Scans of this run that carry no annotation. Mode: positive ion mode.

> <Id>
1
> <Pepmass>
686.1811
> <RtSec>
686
# mass | int (%)
207.037 | 9
223.067 | 55
224.068 | 10
225.047 | 43
226.047 | 8
267.002 | 15
281.054 | 36
282.056 | 8
283.047 | 5
285.012 | 22
286.012 | 6
297.084 | 7
299.064 | 75
300.065 | 20
301.062 | 10
341.021 | 6
355.071 | 100
356.072 | 31
357.070 | 13
359.029 | 14
371.103 | 6
429.088 | 11

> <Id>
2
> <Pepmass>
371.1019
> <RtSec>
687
# mass | int (%)
130.161 | 6
256.265 | 9
257.269 | 3
312.328 | 25
313.331 | 8
368.390 | 100
369.395 | 53

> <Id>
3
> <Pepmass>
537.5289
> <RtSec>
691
# mass | int (%)
281.300 | 11
282.283 | 100
283.286 | 19
284.287 | 3
299.310 | 12
300.311 | 2

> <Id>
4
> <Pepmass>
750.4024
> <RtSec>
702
# mass | int (%)
333.068 | 3
655.316 | 3
693.353 | 6
694.350 | 3
695.351 | 3
709.381 | 100
710.383 | 40
711.380 | 43
712.379 | 17
713.381 | 2

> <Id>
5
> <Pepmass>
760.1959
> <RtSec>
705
# mass | int (%)
207.036 | 8
223.067 | 41
224.068 | 9
225.047 | 30
267.002 | 15
281.053 | 27
282.053 | 6
285.012 | 22
286.012 | 6
297.083 | 6
299.064 | 53
300.065 | 14
301.062 | 8
341.019 | 8
355.071 | 100
356.070 | 30
357.070 | 14
359.029 | 20
360.031 | 6
371.101 | 11
429.088 | 10
430.091 | 5

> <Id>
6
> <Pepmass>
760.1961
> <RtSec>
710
# mass | int (%)
207.035 | 8
223.067 | 41
224.068 | 8
225.048 | 31
226.049 | 5
267.002 | 12
281.054 | 26
282.056 | 6
285.012 | 21
286.013 | 5
297.085 | 6
299.064 | 52
300.065 | 14
301.063 | 8
341.019 | 5
355.071 | 100
356.071 | 35
357.070 | 14
359.030 | 15
371.102 | 12
373.087 | 6
429.090 | 8

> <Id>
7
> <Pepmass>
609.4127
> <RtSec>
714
# mass | int (%)
369.208 | 4
370.210 | 1
441.231 | 4
442.226 | 1
609.416 | 100

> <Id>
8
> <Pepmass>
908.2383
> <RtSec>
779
# mass | int (%)
223.068 | 32
225.047 | 18
239.098 | 6
267.001 | 17
281.054 | 20
285.013 | 22
297.087 | 6
299.064 | 42
300.066 | 15
341.018 | 16
342.020 | 6
355.071 | 100
356.073 | 29
357.069 | 17
359.030 | 50
360.030 | 12
361.026 | 7
371.102 | 13
372.100 | 6
429.090 | 21
430.090 | 8
431.086 | 6

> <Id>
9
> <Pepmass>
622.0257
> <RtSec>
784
# mass | int (%)
331.956 | 3
393.967 | 4
415.970 | 4
455.982 | 4
475.996 | 5
477.986 | 7
540.010 | 17
558.013 | 7
622.029 | 100

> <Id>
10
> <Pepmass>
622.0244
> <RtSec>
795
# mass | int (%)
125.997 | 2
243.940 | 1
289.947 | 2
290.930 | 2
309.957 | 2
311.955 | 1
329.961 | 1
331.957 | 3
349.966 | 1
351.958 | 3
353.948 | 1
393.974 | 4
413.979 | 3
415.974 | 2
455.985 | 4
457.981 | 2
475.996 | 5
477.989 | 7
540.005 | 16
541.014 | 2
558.013 | 5
622.029 | 100

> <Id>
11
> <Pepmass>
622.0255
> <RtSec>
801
# mass | int (%)
245.942 | 1
247.934 | 1
267.946 | 1
269.942 | 1
274.937 | 1
287.953 | 1
289.945 | 1
290.933 | 2
331.957 | 3
351.968 | 2
353.951 | 1
393.974 | 6
413.975 | 3
415.975 | 2
455.988 | 4
457.988 | 2
475.995 | 5
477.988 | 5
540.007 | 16
541.008 | 2
558.017 | 5
622.031 | 100

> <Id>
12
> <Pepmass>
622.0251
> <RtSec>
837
# mass | int (%)
125.993 | 1
245.939 | 2
274.935 | 1
287.949 | 2
289.945 | 2
290.930 | 1
291.941 | 1
311.952 | 1
331.955 | 3
349.961 | 1
351.964 | 2
353.957 | 1
393.972 | 4
413.976 | 4
415.972 | 2
455.986 | 3
475.993 | 5
477.985 | 7
540.006 | 16
541.006 | 2
558.016 | 5
622.030 | 100

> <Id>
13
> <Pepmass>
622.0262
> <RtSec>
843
# mass | int (%)
245.938 | 1
267.941 | 1
289.947 | 2
290.931 | 2
291.939 | 1
309.955 | 2
329.964 | 1
331.954 | 2
351.962 | 2
353.956 | 1
373.963 | 1
393.969 | 4
413.973 | 2
415.970 | 2
455.984 | 3
457.978 | 1
475.992 | 4
477.985 | 6
540.002 | 15
541.002 | 2
558.012 | 5
622.027 | 100

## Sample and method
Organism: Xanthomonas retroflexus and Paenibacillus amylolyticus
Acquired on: microTOF LC
Sample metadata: extract: pooled methanol, butanol and ethyl acetate; medium: 50% tryptic soy agar; time: 24 h; treatment: co-culture interaction zone
Title: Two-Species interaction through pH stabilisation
